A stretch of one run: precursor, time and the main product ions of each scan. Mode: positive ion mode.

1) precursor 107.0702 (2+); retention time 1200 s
Peak: 89.060 / 100
Peak: 64.990 / 3
Peak: 63.044 / 6

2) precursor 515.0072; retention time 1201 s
Peak: 268.998 / 5
Peak: 186.995 / 73
Peak: 104.992 / 100

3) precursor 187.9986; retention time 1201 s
Peak: 105.996 / 96
Peak: 104.992 / 100
Peak: 88.022 / 6

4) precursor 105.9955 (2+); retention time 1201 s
Peak: 115.383 / 6
Peak: 104.381 / 6
Peak: 91.615 / 6
Peak: 90.537 / 5
Peak: 83.010 / 6
Peak: 72.044 / 100
Peak: 71.941 / 5
Peak: 67.594 / 5
Peak: 64.927 / 11

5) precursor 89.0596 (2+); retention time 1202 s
Peak: 96.137 / 3
Peak: 94.448 / 3
Peak: 89.060 / 100
Peak: 78.023 / 3
Peak: 78.020 / 3
Peak: 75.402 / 3
Peak: 72.044 / 8
Peak: 68.703 / 3
Peak: 62.153 / 3
Peak: 58.160 / 3
Peak: 58.122 / 2
Peak: 58.029 / 4
Peak: 55.234 / 3
Peak: 52.290 / 3

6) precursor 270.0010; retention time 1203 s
Peak: 105.996 / 48
Peak: 104.992 / 100

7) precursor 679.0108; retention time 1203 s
Peak: 268.998 / 32
Peak: 186.995 / 100
Peak: 128.953 / 4
Peak: 104.992 / 56

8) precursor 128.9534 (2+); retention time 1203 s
Peak: 128.953 / 100
Peak: 118.967 / 1
Peak: 83.049 / 1
Peak: 62.982 / 23
Peak: 59.930 / 1
Peak: 55.055 / 1

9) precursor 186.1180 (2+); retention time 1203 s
Peak: 206.797 / 1
Peak: 186.118 / 100
Peak: 129.157 / 2
Peak: 128.194 / 2
Peak: 81.308 / 1
Peak: 73.150 / 1
Peak: 70.867 / 1
Peak: 70.684 / 1
Peak: 64.835 / 1
Peak: 61.117 / 1
Peak: 60.300 / 1
Peak: 58.517 / 1
Peak: 54.004 / 1
Peak: 53.645 / 1

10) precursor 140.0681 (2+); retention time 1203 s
Peak: 140.068 / 100
Peak: 116.972 / 14
Peak: 114.089 / 7
Peak: 74.096 / 42

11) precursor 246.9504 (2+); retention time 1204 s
Peak: 164.921 / 12
Peak: 104.992 / 44
Peak: 82.945 / 100

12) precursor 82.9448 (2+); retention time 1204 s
Peak: 82.945 / 9
Peak: 55.055 / 100
Peak: 53.003 / 4

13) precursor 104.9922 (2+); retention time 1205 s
Peak: 122.306 / 71
Peak: 110.191 / 62
Peak: 109.464 / 67
Peak: 92.706 / 63
Peak: 91.622 / 100
Peak: 91.485 / 64
Peak: 77.360 / 57
Peak: 71.091 / 53
Peak: 70.532 / 51
Peak: 60.790 / 58
Peak: 56.821 / 58

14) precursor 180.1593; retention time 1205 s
Peak: 139.996 / 38
Peak: 138.993 / 100
Peak: 120.965 / 20
Peak: 69.937 / 13
Peak: 58.943 / 14
Peak: 50.976 / 14

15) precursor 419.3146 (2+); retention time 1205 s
Peak: 186.995 / 7
Peak: 149.023 / 90
Peak: 104.992 / 33
Peak: 90.977 / 4
Peak: 85.101 / 48
Peak: 71.086 / 100
Peak: 57.070 / 50

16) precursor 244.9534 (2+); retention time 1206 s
Peak: 104.992 / 49
Peak: 80.948 / 100

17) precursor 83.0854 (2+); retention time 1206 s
Peak: 83.085 / 8
Peak: 55.055 / 100
Peak: 53.039 / 4
Peak: 53.003 / 3

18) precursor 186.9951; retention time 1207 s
Peak: 104.992 / 100
Peak: 88.022 / 6

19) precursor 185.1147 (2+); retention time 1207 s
Peak: 185.115 / 100
Peak: 129.217 / 1
Peak: 123.776 / 1
Peak: 103.872 / 1
Peak: 88.172 / 1
Peak: 81.929 / 1
Peak: 80.076 / 1
Peak: 79.088 / 1
Peak: 78.348 / 1
Peak: 74.774 / 1
Peak: 59.664 / 1

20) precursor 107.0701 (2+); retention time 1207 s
Peak: 107.070 / 4
Peak: 89.060 / 100
Peak: 63.044 / 7

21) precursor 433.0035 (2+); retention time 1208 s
Peak: 186.995 / 24
Peak: 104.992 / 100
Peak: 71.086 / 3

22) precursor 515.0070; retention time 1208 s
Peak: 268.998 / 5
Peak: 186.995 / 71
Peak: 128.953 / 5
Peak: 104.992 / 100

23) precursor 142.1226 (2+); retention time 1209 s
Peak: 142.123 / 19
Peak: 118.967 / 43
Peak: 116.972 / 4
Peak: 83.085 / 17
Peak: 60.045 / 21
Peak: 57.070 / 100
Peak: 55.055 / 40

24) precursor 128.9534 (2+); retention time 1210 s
Peak: 128.953 / 100
Peak: 118.967 / 2
Peak: 112.099 / 5
Peak: 83.085 / 2
Peak: 69.070 / 1
Peak: 68.997 / 2
Peak: 62.982 / 24
Peak: 55.054 / 1

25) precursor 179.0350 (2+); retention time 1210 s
Peak: 179.035 / 28
Peak: 138.993 / 100
Peak: 120.982 / 4
Peak: 62.982 / 4

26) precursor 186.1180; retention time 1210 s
Peak: 186.118 / 100
Peak: 157.987 / 3
Peak: 94.940 / 3

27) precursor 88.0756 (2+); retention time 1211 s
Peak: 88.076 / 100
Peak: 72.998 / 3
Peak: 70.065 / 22
Peak: 60.045 / 3
Peak: 56.050 / 1

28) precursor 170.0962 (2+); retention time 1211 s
Peak: 170.096 / 100
Peak: 112.076 / 1
Peak: 111.092 / 38
Peak: 93.057 / 7
Peak: 92.049 / 8
Peak: 70.065 / 4
Peak: 68.050 / 3
Peak: 59.061 / 3

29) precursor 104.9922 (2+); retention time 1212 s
Peak: 122.273 / 100
Peak: 120.277 / 81
Peak: 116.604 / 85
Peak: 110.751 / 92
Peak: 91.046 / 87
Peak: 88.782 / 79
Peak: 85.592 / 86
Peak: 84.525 / 96
Peak: 82.787 / 84
Peak: 59.699 / 77
Peak: 57.445 / 81
Peak: 57.328 / 78
Peak: 57.256 / 79
Peak: 51.250 / 78

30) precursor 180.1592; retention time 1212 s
Peak: 147.056 / 6
Peak: 145.875 / 6
Peak: 139.996 / 52
Peak: 139.991 / 9
Peak: 138.993 / 100

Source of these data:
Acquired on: Thermo Exactive Plus Orbitrap
Run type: blank
Method: HILIC, positive mode
Data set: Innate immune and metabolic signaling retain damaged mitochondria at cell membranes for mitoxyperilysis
